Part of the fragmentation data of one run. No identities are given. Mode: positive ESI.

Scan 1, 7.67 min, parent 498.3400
104.052 6
183.998 18
184.991 9
185.988 6
479.314 11
480.249 100

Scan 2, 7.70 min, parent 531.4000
104.107 49
105.110 14
184.073 100
185.077 38
186.078 29
513.394 16
531.404 66

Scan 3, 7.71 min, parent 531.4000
183.975 25
184.998 10
186.016 6
512.354 34
513.334 100

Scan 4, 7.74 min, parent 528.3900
104.107 44
184.073 100
226.264 4
295.933 4
353.726 4
510.382 7

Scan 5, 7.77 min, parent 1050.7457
104.107 56
184.073 100
504.345 9
511.389 10
522.356 49
529.399 50

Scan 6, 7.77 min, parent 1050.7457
504.242 15
511.286 17
522.234 100
529.303 100
536.279 6
543.407 6
625.343 26
632.395 27

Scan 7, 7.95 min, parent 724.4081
164.126 7
267.118 7
327.170 11
417.258 15
464.744 4
480.147 25
518.369 8
551.120 11
577.896 5
602.355 19
605.338 7
635.598 9
637.384 49
638.219 90
639.205 45
659.336 46
660.243 17
661.356 24
665.687 11
678.344 14
679.614 22
692.320 8
706.539 100
707.688 16
715.882 28

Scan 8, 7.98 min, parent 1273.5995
127.881 5
154.158 6
253.010 5
277.072 5
312.263 5
377.723 5
393.088 12
393.301 7
448.103 5
469.057 7
525.183 27
533.279 6
555.515 6
581.243 100
637.311 22
666.664 6
995.400 6
1010.658 5
1151.569 6

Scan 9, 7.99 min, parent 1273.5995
525.091 16
581.129 42
637.198 100

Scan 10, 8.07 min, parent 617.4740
337.174 100
338.144 5
339.193 48
599.376 5

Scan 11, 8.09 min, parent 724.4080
370.447 11
438.212 11
453.177 11
492.365 9
506.242 23
582.535 19
588.338 49
596.970 14
604.334 9
617.777 9
621.400 13
622.234 18
637.163 10
638.302 75
639.288 23
657.446 10
659.346 16
663.266 9
664.390 19
665.495 15
667.056 14
675.415 23
686.535 11
688.515 10
691.607 17
692.389 15
706.603 100
707.539 28

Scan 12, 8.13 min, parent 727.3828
313.120 7
369.182 27
557.207 14
613.268 63
669.332 100

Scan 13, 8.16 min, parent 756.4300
369.182 9
613.268 37
669.331 100
729.957 4
756.436 22

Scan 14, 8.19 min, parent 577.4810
95.085 7
97.101 6
109.101 5
121.101 10
123.117 4
125.096 6
137.133 3
139.112 14
171.101 4
185.117 9
203.128 4
263.237 4
277.217 3
279.232 19
289.252 3
295.226 3
357.351 4
375.362 6
391.357 6
401.342 3
415.357 4
429.372 5
433.367 9
513.467 6
523.450 11
541.461 46
559.472 66
577.486 100

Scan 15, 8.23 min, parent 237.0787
104.144 23
135.023 6
158.025 4
171.194 7
175.184 5
219.189 100
220.164 6
222.037 5

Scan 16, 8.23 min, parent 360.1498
110.040 17
119.086 30
132.101 16
141.888 16
170.079 18
252.861 15
272.769 19
279.847 15
283.063 100
348.902 18

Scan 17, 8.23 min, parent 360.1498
101.053 5
125.095 4
132.177 4
139.027 7
173.800 4
193.185 11
196.886 7
240.256 11
274.716 6
283.220 15
284.161 27
300.146 14
305.153 5
311.295 53
314.366 9
315.174 16
324.055 5
325.175 6
332.021 7
342.123 29
343.220 100

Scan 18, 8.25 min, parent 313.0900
91.038 6
107.052 20
109.049 4
163.060 4
207.033 27
208.032 24
209.029 40
210.012 4
211.007 7
223.027 28
224.028 26
225.042 67
226.043 64
227.039 100
241.038 38
242.038 35
243.034 63

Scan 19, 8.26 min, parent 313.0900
89.085 7
90.980 7
185.175 5
206.984 35
209.040 64
210.936 23
223.032 29
224.003 36
224.974 100
225.907 13
227.002 27
242.130 9
242.994 32
281.112 5
294.942 8

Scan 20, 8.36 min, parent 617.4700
337.190 54
339.216 100
532.267 7
599.432 6

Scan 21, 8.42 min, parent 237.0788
104.069 11
105.055 7
123.069 11
146.946 5
149.042 6
153.133 7
159.205 9
163.149 6
177.203 5
179.207 8
181.112 4
190.989 8
201.209 8
205.162 9
209.128 6
219.207 100

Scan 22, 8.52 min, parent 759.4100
184.073 7
241.063 5
245.094 12
371.198 6
401.209 100
701.358 35

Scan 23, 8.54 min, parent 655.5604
111.884 6
116.093 7
123.833 8
328.835 20
369.189 10
373.165 17
375.183 100
377.197 31
378.298 8
394.481 8
395.209 17
458.131 7
468.176 7
477.404 7
530.199 7
531.533 7
537.916 9
543.192 37
564.927 7
599.252 32
637.410 9

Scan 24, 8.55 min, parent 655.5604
301.207 9
329.032 5
357.310 5
373.185 13
374.332 8
375.174 82
377.187 22
439.134 11
525.724 6
543.305 9
567.216 5
570.494 5
595.445 13
597.409 6
599.214 100
637.679 34
638.428 81

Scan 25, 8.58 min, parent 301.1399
240.232 4
245.079 1
301.143 100

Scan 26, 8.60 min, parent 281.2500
83.077 5
97.049 7
111.132 6
125.068 4
139.064 5
155.058 13
165.069 6
179.088 7
183.129 4
193.128 8
197.083 8
207.228 5
211.195 5
221.185 6
235.266 5
245.214 35
263.216 100

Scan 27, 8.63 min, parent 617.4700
337.196 70
339.182 100
599.393 7

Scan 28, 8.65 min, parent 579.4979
301.129 19
377.305 6
391.306 12
403.290 6
407.244 6
421.305 6
543.416 11
560.433 13
561.421 100
570.934 4

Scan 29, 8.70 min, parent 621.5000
339.251 52
340.254 61
341.257 13
621.498 100

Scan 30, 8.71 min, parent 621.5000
339.394 99
340.266 100
341.219 12

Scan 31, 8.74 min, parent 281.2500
83.093 4
97.064 7
111.016 5
125.016 5
139.028 5
155.027 12
165.057 7
179.152 9
183.063 5
185.073 5
193.051 5
197.087 9
207.152 5
211.115 5
221.165 6
235.186 6
245.177 40
263.179 100

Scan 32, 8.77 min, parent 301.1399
106.064 1
240.232 4
245.079 1
301.143 100

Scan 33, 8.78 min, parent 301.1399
113.939 4
118.937 7
169.061 5
175.103 5
197.002 6
240.170 100
243.057 5
265.169 5
283.032 20
284.120 17

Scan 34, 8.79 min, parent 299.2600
111.094 5
139.048 4
183.038 6
185.133 5
197.178 9
211.138 5
221.167 4
225.243 8
245.180 14
263.152 78
264.004 5
281.179 100
282.221 4

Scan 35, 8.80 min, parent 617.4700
335.261 5
337.186 100
338.192 5
339.189 35
599.389 6

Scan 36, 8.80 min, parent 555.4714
100.031 36
175.201 34
175.209 30
184.917 39
223.110 30
266.108 38
298.760 29
299.187 50
350.052 34
427.101 32
443.490 38
465.417 33
497.279 49
537.425 41
538.374 100

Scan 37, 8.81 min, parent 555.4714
195.087 8
253.256 9
293.236 6
299.271 16
309.264 5
315.248 7
325.084 5
333.310 6
339.150 8
369.355 7
407.380 5
409.303 5
425.282 13
439.348 5
455.471 7
467.351 11
470.267 6
481.349 6
495.208 14
497.278 33
499.475 7
510.277 6
519.514 18
523.401 10
537.377 100
538.357 46
539.093 5
546.841 21

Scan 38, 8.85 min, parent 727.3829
179.224 12
323.128 14
367.426 15
386.324 13
401.168 13
419.328 13
451.374 14
455.222 14
491.211 25
493.485 22
509.578 16
537.303 31
543.441 12
546.322 22
595.638 23
640.157 49
642.372 66
645.583 33
646.868 14
650.510 14
658.293 13
667.444 39
668.551 40
669.470 100
681.427 37
691.419 20
709.397 68
710.573 23

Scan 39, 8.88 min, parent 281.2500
83.105 5
97.063 7
111.133 6
125.038 5
137.135 4
139.090 5
153.041 4
155.079 14
165.109 6
169.063 4
179.115 7
183.097 4
185.121 5
193.103 7
197.125 8
199.159 5
207.128 6
221.171 7
235.177 6
245.225 36
263.215 100

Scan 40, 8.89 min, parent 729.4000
90.044 30
90.872 28
194.961 30
197.057 100
252.862 33
312.700 27
363.172 38
402.416 30
419.236 33
480.064 25
509.382 28
575.356 62
585.976 33
651.320 30

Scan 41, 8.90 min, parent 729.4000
644.355 5
670.471 10
671.289 100
711.555 4

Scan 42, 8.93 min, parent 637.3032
337.024 6
393.086 16
525.179 36
581.242 100
637.301 14

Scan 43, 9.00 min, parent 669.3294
181.026 19
245.094 8
283.109 11
313.120 29
369.182 100
557.206 53
613.268 89
669.329 41

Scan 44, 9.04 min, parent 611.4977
417.316 28
418.342 100
442.305 10
509.392 8
526.236 5
555.370 5
558.319 72
576.483 4
593.401 19
594.399 17

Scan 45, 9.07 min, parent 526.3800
104.107 46
105.110 15
184.073 100
185.077 42
186.078 31
508.366 14
526.377 33

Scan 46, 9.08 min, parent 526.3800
184.020 20
185.041 8
186.055 6
507.399 25
508.351 100

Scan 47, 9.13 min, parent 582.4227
524.275 100
525.155 4
526.164 28
564.348 8
565.417 13

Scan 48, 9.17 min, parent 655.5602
303.146 5
309.321 6
331.127 6
355.312 9
356.203 10
369.176 8
373.349 17
374.176 8
375.083 49
439.173 5
444.344 13
465.384 7
482.275 11
517.390 8
524.393 48
543.178 16
567.232 9
570.281 9
579.560 13
595.094 10
597.567 8
599.209 100
600.221 15
611.266 19
623.450 12
637.476 47
638.304 91
646.235 5

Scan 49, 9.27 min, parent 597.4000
219.174 100
565.383 4

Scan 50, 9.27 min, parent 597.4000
219.100 100
565.351 4
579.421 44
580.264 12

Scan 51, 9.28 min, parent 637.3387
165.031 14
241.062 7
297.125 11
353.188 97
393.086 8
525.164 13
525.227 21
581.288 82
637.342 100

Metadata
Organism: Homo sapiens
Instrument: LTQ Velos ETD
Study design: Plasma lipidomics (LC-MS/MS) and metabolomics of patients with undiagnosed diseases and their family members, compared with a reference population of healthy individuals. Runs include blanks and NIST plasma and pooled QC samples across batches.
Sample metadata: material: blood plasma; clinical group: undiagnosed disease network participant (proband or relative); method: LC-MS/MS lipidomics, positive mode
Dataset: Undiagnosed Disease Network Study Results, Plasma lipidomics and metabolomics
